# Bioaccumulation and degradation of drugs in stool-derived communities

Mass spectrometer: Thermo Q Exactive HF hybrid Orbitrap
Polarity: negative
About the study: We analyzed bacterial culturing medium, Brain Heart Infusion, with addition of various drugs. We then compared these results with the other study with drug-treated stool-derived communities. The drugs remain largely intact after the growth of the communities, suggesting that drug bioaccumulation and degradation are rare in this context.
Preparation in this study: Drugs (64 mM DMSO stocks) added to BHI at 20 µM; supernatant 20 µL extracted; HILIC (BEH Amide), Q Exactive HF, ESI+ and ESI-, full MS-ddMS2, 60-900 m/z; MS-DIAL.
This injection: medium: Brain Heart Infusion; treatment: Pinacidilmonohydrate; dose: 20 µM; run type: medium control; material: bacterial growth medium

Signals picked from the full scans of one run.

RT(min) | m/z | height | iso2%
2.96 | 331.126 | 4.1e5 | -
2.96 | 359.194 | 3.9e5 | -
2.96 | 361.137 | 3.8e5 | -
2.96 | 460.242 | 3.8e5 | -
2.96 | 340.163 | 3.7e5 | -
2.96 | 146.095 | 3.6e5 | -
2.96 | 402.236 | 3.0e5 | -
2.96 | 388.220 | 2.9e5 | -
2.96 | 276.084 | 2.8e5 | -
2.96 | 296.136 | 2.5e5 | -
2.96 | 357.104 | 2.2e5 | -
2.96 | 473.274 | 2.1e5 | -
2.96 | 248.089 | 2.1e5 | -
2.96 | 403.147 | 1.9e5 | -
2.96 | 367.174 | 1.9e5 | -
2.96 | 814.796 | 1.8e5 | -
2.96 | 204.051 | 1.4e5 | -
2.97 | 171.041 | 8.9e5 | -
2.97 | 460.224 | 6.0e5 | -
2.97 | 115.920 | 5.9e5 | -
2.97 | 337.126 | 5.5e5 | -
2.97 | 492.294 | 5.3e5 | -
2.97 | 497.102 | 4.5e5 | -
2.97 | 326.147 | 3.4e5 | -
2.97 | 382.173 | 3.1e5 | -
2.97 | 245.089 | 2.9e5 | -
2.97 | 305.018 | 2.5e5 | -
2.97 | 444.174 | 2.1e5 | -
2.97 | 317.183 | 2.1e5 | -
2.97 | 432.174 | 2.0e5 | -
2.97 | 318.094 | 2.0e5 | -
2.97 | 220.082 | 1.9e5 | -
2.97 | 378.152 | 1.6e5 | -
2.97 | 390.116 | 1.4e5 | -
2.98 | 244.141 | 1.6e6 | -
2.98 | 283.105 | 1.4e6 | -
2.98 | 395.131 | 2.1e5 | -
2.98 | 314.055 | 1.3e5 | -
2.98 | 491.163 | 1.1e6 | -
2.98 | 282.121 | 1.0e6 | -
2.98 | 348.105 | 7.3e5 | -
2.98 | 365.120 | 3.2e5 | -
2.98 | 317.110 | 3.0e5 | -
2.98 | 316.115 | 2.7e5 | -
2.98 | 418.158 | 1.8e5 | -
2.98 | 306.094 | 1.7e5 | -
2.98 | 314.113 | 1.6e5 | -
2.98 | 171.006 | 1.3e5 | -
2.99 | 294.083 | 1.2e6 | -
2.99 | 245.126 | 9.1e5 | -
2.99 | 274.152 | 7.4e5 | -
2.99 | 229.047 | 4.1e5 | -
2.99 | 519.158 | 4.1e5 | -
2.99 | 532.238 | 3.8e5 | -
2.99 | 462.185 | 3.3e5 | -
2.99 | 242.078 | 2.5e5 | -
2.99 | 490.180 | 2.3e5 | -
2.99 | 540.172 | 1.6e5 | -
2.99 | 312.131 | 1.5e5 | -
2.99 | 413.070 | 1.3e5 | -
3.00 | 191.070 | 6.1e5 | -
3.00 | 201.051 | 5.8e5 | -
3.00 | 345.178 | 5.4e5 | -
3.00 | 317.147 | 4.9e5 | -
3.00 | 224.068 | 4.0e5 | -
3.00 | 404.143 | 3.5e5 | -
3.00 | 374.132 | 3.5e5 | -
3.00 | 347.121 | 3.3e5 | -
3.00 | 217.119 | 3.1e5 | -
3.00 | 191.009 | 2.9e5 | -
3.00 | 660.810 | 2.5e5 | -
3.00 | 704.239 | 1.9e5 | -
3.00 | 681.178 | 1.7e5 | -
3.00 | 386.278 | 1.7e5 | -
3.00 | 487.253 | 1.5e5 | -
3.00 | 259.023 | 1.4e5 | -
3.01 | 302.147 | 8.1e5 | 9
3.01 | 230.126 | 7.5e5 | -
3.01 | 89.024 | 4.6e5 | -
3.01 | 268.105 | 4.4e5 | -
3.01 | 521.739 | 2.8e5 | -
3.01 | 304.526 | 2.7e5 | -
3.01 | 610.060 | 2.0e5 | -
3.01 | 336.042 | 1.8e5 | -
3.01 | 414.284 | 1.5e5 | -
3.01 | 538.706 | 1.3e5 | -
3.01 | 224.023 | 1.3e5 | -
3.01 | 202.119 | 1.6e6 | -
3.01 | 335.158 | 7.2e5 | -
3.01 | 324.529 | 4.9e5 | -
3.01 | 191.030 | 3.1e5 | -
3.01 | 303.167 | 2.9e5 | -
3.01 | 652.344 | 2.3e5 | -
3.01 | 161.093 | 2.3e5 | -
3.01 | 361.045 | 2.0e5 | -
3.01 | 359.169 | 1.8e5 | -
3.02 | 269.089 | 6.7e5 | -
3.02 | 203.103 | 4.0e5 | -
3.02 | 191.011 | 2.5e5 | -
3.02 | 228.063 | 1.9e5 | -
